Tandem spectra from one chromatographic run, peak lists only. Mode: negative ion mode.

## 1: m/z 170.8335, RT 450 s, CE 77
96.031/1
123.030/1
128.901/2
170.833/100

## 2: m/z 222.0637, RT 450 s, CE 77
185.981/100

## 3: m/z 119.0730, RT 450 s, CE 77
40.470/2
63.677/2
72.064/2
83.678/2
89.787/2
119.073/100

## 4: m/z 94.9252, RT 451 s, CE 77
76.970/5
94.925/100

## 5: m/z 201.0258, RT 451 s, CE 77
45.569/4
59.014/100
74.373/5
134.742/4
157.036/7
160.690/5

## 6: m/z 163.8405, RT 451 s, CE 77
61.025/1
135.057/1
147.045/1
163.841/100

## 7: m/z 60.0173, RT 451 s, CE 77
60.017/100

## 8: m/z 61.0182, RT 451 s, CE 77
43.859/1
61.018/100

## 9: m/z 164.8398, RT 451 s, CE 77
100.803/3
117.834/3
164.839/100

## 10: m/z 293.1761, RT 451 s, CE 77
71.014/6
71.066/2
162.822/3
192.116/9
193.161/4
220.147/53
221.155/100
221.182/5
236.106/58
253.864/3
274.882/7

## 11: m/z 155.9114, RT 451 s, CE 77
45.994/5
49.995/5
61.988/100
114.056/4
155.911/31

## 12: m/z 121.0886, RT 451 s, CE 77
55.013/3
72.052/4
76.039/5
121.089/100

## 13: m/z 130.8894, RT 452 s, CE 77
85.067/1
87.045/5
91.128/1
130.889/100

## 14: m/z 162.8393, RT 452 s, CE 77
40.059/2
43.745/2
55.187/1
65.210/2
79.111/1
139.240/1
162.840/100

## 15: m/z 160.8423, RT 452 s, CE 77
50.756/2
79.846/2
81.409/2
89.887/2
140.679/2
160.842/100

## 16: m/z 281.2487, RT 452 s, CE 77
145.185/5
281.249/100

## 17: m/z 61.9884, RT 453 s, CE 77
45.994/8
61.988/100

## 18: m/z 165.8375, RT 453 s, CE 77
51.909/1
64.052/1
79.957/3
165.838/100

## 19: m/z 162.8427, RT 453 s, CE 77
51.096/2
51.506/2
59.722/2
64.178/2
122.696/2
136.957/2
162.840/100

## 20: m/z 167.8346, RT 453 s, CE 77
129.072/4
132.869/14
139.846/4
167.835/100

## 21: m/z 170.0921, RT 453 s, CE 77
72.009/36
109.076/10
134.866/33
153.065/100
170.092/45

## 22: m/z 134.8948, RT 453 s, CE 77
41.021/1
92.025/4
99.926/13
134.895/100

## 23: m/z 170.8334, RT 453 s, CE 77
128.901/2
170.834/100

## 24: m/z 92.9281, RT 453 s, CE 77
42.834/2
45.872/2
52.564/3
53.099/3
58.950/3
92.928/100

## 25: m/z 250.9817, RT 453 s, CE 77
51.022/74
87.057/84
166.145/88
178.984/100
196.995/87

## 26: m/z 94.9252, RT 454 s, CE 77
42.042/3
73.999/3
76.970/5
94.925/100

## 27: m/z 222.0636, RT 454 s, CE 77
55.992/50
61.416/52
95.484/62
105.757/53
107.740/41
114.685/47
121.205/46
145.791/51
185.981/100

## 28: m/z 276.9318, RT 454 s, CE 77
65.090/10
214.915/20
222.992/17
225.246/9
240.912/22
241.001/11
258.922/100
276.933/59

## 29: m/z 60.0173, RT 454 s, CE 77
60.017/100

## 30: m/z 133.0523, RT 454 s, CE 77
115.004/4
133.052/100

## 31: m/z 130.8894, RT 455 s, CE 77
87.045/3
90.107/1
130.889/100

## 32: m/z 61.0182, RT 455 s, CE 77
56.025/1
61.018/100

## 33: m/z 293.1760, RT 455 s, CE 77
71.014/5
73.993/2
192.116/4
220.122/2
220.147/52
221.155/100
236.106/60
238.221/2
274.880/5
293.178/2

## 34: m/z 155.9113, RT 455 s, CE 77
45.994/3
49.995/2
61.988/100
155.911/29

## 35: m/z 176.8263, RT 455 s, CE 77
45.352/12
46.438/13
48.463/11
52.149/11
60.316/12
149.699/12
176.826/100

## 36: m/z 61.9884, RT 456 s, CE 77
45.994/8
61.988/100

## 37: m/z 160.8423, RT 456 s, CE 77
41.631/2
63.879/1
160.843/100

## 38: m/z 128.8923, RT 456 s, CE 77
128.892/100
129.040/4

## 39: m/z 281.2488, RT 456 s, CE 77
95.050/5
281.249/100

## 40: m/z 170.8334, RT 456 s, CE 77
46.015/1
88.865/1
103.047/1
128.901/2
170.834/100

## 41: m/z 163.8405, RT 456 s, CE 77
43.031/1
118.987/1
144.159/1
147.045/2
163.841/100

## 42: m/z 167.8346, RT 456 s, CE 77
42.688/3
61.418/4
74.677/4
118.795/4
132.868/24
167.835/100

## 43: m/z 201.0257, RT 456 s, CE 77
59.014/100
139.113/4
157.037/5
201.027/3

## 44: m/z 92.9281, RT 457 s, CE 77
52.869/4
55.537/3
61.872/3
83.095/3
92.928/100

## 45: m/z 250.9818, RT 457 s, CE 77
69.519/78
178.985/81
182.558/84
203.951/100

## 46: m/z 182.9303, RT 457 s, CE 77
45.994/5
61.988/100
76.871/1
182.930/21

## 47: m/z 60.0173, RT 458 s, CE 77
60.017/100

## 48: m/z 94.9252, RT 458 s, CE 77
76.970/11
94.925/100

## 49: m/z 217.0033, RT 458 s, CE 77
59.014/100
174.993/31

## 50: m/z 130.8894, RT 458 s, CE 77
85.066/1
87.045/2
93.983/1
130.890/100

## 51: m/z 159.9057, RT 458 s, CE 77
45.994/4
54.958/2
61.988/100
63.993/3
142.037/2
159.906/35

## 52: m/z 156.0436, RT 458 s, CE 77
45.993/3
61.988/100

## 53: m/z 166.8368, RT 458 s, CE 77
76.970/7
105.023/4
148.974/10
162.999/4
166.836/100

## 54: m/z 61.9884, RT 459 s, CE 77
45.994/6
61.989/100

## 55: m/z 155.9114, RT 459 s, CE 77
45.994/4
61.988/100
155.911/33

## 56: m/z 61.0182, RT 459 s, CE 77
61.018/100

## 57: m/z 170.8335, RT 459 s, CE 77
128.900/1
170.834/100

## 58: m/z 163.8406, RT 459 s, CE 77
43.942/1
50.922/1
163.841/100

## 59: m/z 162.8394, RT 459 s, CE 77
89.437/1
162.841/100

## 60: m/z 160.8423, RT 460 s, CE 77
44.671/2
61.989/5
99.221/2
121.117/2
160.843/100

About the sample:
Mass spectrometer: Thermo Orbitrap Exploris 240
Sample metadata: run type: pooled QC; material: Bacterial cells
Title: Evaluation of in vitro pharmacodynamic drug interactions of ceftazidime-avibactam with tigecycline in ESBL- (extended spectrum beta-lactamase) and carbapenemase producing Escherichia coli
